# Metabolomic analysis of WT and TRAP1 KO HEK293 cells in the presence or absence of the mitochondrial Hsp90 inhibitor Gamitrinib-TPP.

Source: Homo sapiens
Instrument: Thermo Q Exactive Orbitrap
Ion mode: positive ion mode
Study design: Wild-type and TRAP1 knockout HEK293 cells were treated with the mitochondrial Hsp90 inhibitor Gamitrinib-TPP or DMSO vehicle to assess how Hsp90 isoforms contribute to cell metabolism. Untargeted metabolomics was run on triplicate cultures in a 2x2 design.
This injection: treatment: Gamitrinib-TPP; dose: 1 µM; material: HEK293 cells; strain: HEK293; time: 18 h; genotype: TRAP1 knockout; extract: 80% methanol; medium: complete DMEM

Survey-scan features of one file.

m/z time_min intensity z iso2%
86.096 10.81 1.8e6 - -
170.057 10.81 1.7e6 - -
304.100 10.81 5.5e5 - -
133.080 10.83 2.1e6 - -
83.060 10.83 2.1e6 - -
151.047 10.83 2.1e6 1 -
152.031 10.83 1.3e6 - -
316.055 10.83 1.1e6 - -
130.043 10.83 8.9e5 - -
116.071 10.83 7.2e5 - -
130.159 10.83 6.8e5 - -
258.110 10.83 6.3e5 - -
338.037 10.83 5.7e5 - -
358.164 10.83 5.0e5 - -
484.105 10.83 3.1e5 - -
169.058 10.85 3.9e7 1 -
185.032 10.85 6.9e6 1 7
315.127 10.85 1.9e6 - -
147.086 10.85 1.3e6 - -
133.061 10.85 7.6e5 - -
147.090 10.85 6.2e5 - -
130.058 10.85 6.0e5 - -
193.058 10.85 3.2e5 - -
130.061 10.85 3.1e5 - -
147.115 10.85 2.6e5 - -
337.109 10.87 1.1e6 1 -
207.014 10.87 6.4e5 - -
147.093 10.87 3.6e5 - -
132.057 10.87 3.3e5 - -
505.161 10.87 2.7e5 - -
506.088 10.87 2.7e5 - -
191.040 10.89 3.8e6 1 -
130.045 10.89 1.8e6 - -
291.118 10.89 1.0e6 - -
359.091 10.89 9.5e5 - -
76.039 10.89 8.6e5 - -
147.062 10.89 8.4e5 - -
147.091 10.89 6.0e5 - -
527.142 10.89 3.9e5 1 -
361.182 10.89 3.5e5 - -
130.063 10.89 2.8e5 - -
149.077 10.89 2.4e5 - -
212.095 10.91 3.9e6 1 -
248.035 10.91 1.0e6 - -
316.127 10.91 3.1e5 - -
132.077 10.92 1.3e7 - -
170.058 10.92 8.3e6 1 1
125.071 10.92 7.6e5 - -
148.061 10.92 4.5e5 - -
178.059 10.92 3.8e5 - -
114.066 10.92 3.5e5 - -
258.110 10.92 2.5e5 - -
309.129 10.94 1.6e7 1 2
114.091 10.94 2.1e6 - -
273.108 10.94 5.1e5 1 -
133.061 10.96 8.0e6 1 1
318.129 10.96 6.0e5 1 -
284.080 10.96 5.6e5 1 -
123.055 10.96 5.3e5 - -
80.948 10.96 4.6e5 - -
234.077 10.96 3.8e5 - -
345.076 10.96 2.6e5 - -
248.999 10.96 2.4e5 - -
76.039 10.98 5.6e6 1 -
118.086 10.98 3.0e6 - -
155.043 10.98 2.2e6 - -
104.071 10.98 1.9e6 - -
177.025 10.98 1.4e6 - -
304.096 10.98 6.6e5 1 -
117.066 10.98 5.3e5 - -
192.039 10.98 4.3e5 - -
114.091 11.00 1.9e6 - -
686.098 11.07 4.7e5 1 8
664.116 11.11 1.7e6 1 6
353.093 11.11 2.6e5 1 -
331.111 11.13 3.6e6 1 2
347.085 11.13 3.9e5 1 7
227.114 11.19 5.4e5 1 -
216.063 11.21 2.4e5 1 -
106.050 11.24 3.1e6 1 1
150.014 11.24 8.8e5 1 -
260.074 11.30 7.8e5 1 -
198.085 11.30 5.9e5 1 -
365.105 11.32 2.5e5 - -
238.092 11.34 4.4e5 1 -
666.132 11.34 4.3e5 1 8
374.037 11.34 2.5e5 1 -
176.103 11.36 2.8e6 1 1
159.076 11.36 7.3e5 1 -
352.055 11.36 6.2e5 1 5
252.108 11.36 5.5e5 1 -
268.103 11.38 3.2e5 1 -
220.081 11.40 2.3e5 1 -
659.139 11.42 2.3e5 1 18
306.075 11.42 2.2e5 - -
83.060 11.44 2.0e6 - -
233.059 11.44 2.5e5 - -
308.091 11.48 6.1e7 1 4
615.175 11.48 9.9e5 1 12
179.048 11.48 5.3e5 - -
491.157 11.52 1.8e6 1 4
637.157 11.52 7.5e5 1 -
308.106 11.52 2.4e5 - -
367.139 11.54 3.1e6 1 2
83.060 11.54 2.1e6 - -
513.139 11.54 1.4e6 1 3
339.108 11.54 3.1e5 1 -
427.106 11.54 2.5e5 1 -
245.113 11.56 1.4e6 1 -
102.055 11.56 1.2e6 - -
125.071 11.56 6.7e5 - -
86.096 11.56 2.8e5 - -
262.050 11.58 5.0e6 1 4
84.044 11.58 1.8e6 - -
156.042 11.58 9.0e5 - -
184.073 11.60 9.5e7 1 1
330.073 11.60 7.8e6 1 5
399.144 11.60 1.9e6 1 5
346.047 11.60 1.4e6 1 12
123.055 11.60 4.1e5 - -
125.000 11.60 2.4e5 - -
561.197 11.62 2.3e5 1 -
124.087 11.64 8.2e5 1 8
340.028 11.64 5.1e5 1 -
184.063 11.64 2.7e5 - -
130.045 11.64 2.5e5 1 -
90.055 11.64 2.2e5 - -
84.044 11.66 2.7e6 1 -
131.053 11.66 2.0e6 1 -
81.045 11.66 8.8e5 1 -
131.034 11.66 4.3e5 - -
185.071 11.66 3.2e5 - -
148.060 11.68 2.5e8 1 1
130.050 11.68 3.7e7 1 1
149.064 11.68 1.5e7 1 1
206.055 11.68 3.3e6 1 -
102.055 11.68 3.3e6 1 -
171.076 11.68 3.1e6 1 -
222.029 11.68 5.3e5 - -
288.074 11.70 3.9e6 1 5
212.095 11.70 2.6e6 1 5
310.056 11.70 9.9e5 - -
493.122 11.70 3.2e5 1 -
148.065 11.72 1.4e6 - -
435.128 11.72 9.4e5 1 -
170.042 11.72 7.3e5 - -
125.071 11.72 7.0e5 - -
295.113 11.72 5.5e5 1 -
353.108 11.72 4.1e5 1 -
332.038 11.72 4.0e5 1 -
270.064 11.72 2.7e5 - -
226.037 11.72 2.2e5 - -
126.022 11.72 2.2e5 - -
114.091 11.74 2.1e6 - -
375.090 11.74 2.8e5 - -
317.095 11.74 2.2e5 - -
104.071 11.76 7.0e5 - -
361.059 11.76 3.2e5 1 -
284.032 11.76 2.9e5 - -
339.077 11.76 2.7e5 - -
192.024 11.78 1.4e6 1 -
231.097 11.80 3.5e5 - -
162.076 11.82 1.2e6 1 3
134.045 11.92 4.5e6 1 1
178.009 11.92 7.8e5 1 -
285.119 11.92 2.2e5 1 -
212.053 12.05 2.3e6 1 1
105.042 12.05 6.9e5 1 -
470.144 12.05 6.8e5 1 4
234.077 12.05 3.5e5 1 5
310.113 12.07 1.8e6 1 2
292.102 12.07 3.0e5 1 -
204.087 12.07 2.9e5 1 -
203.053 12.09 4.4e5 1 -
332.095 12.09 3.0e5 1 -
244.079 12.09 2.4e5 1 -
128.954 12.18 3.5e5 - -
220.019 12.29 9.6e5 1 -
104.071 12.29 8.1e5 - -
242.077 12.31 2.6e5 1 -
245.057 12.33 1.3e6 1 4
198.037 12.33 1.2e6 1 1
261.030 12.33 2.7e5 - -
276.119 12.33 2.4e5 1 -
134.027 12.41 2.3e5 - -
223.075 12.44 9.4e6 1 5
234.025 12.44 1.8e6 1 1
83.060 12.44 1.6e6 - -
445.061 12.44 8.8e5 1 3
434.110 12.44 6.5e5 1 5
656.096 12.44 3.9e5 1 -
212.043 12.46 4.7e7 1 1
184.073 12.46 5.5e6 1 -
132.077 12.46 2.9e6 1 1
423.078 12.46 2.7e6 1 3
470.144 12.46 7.2e5 1 4
634.114 12.46 6.0e5 1 5
216.014 12.46 5.9e5 1 -
290.020 12.46 3.0e5 - -
262.050 12.48 6.4e5 - -
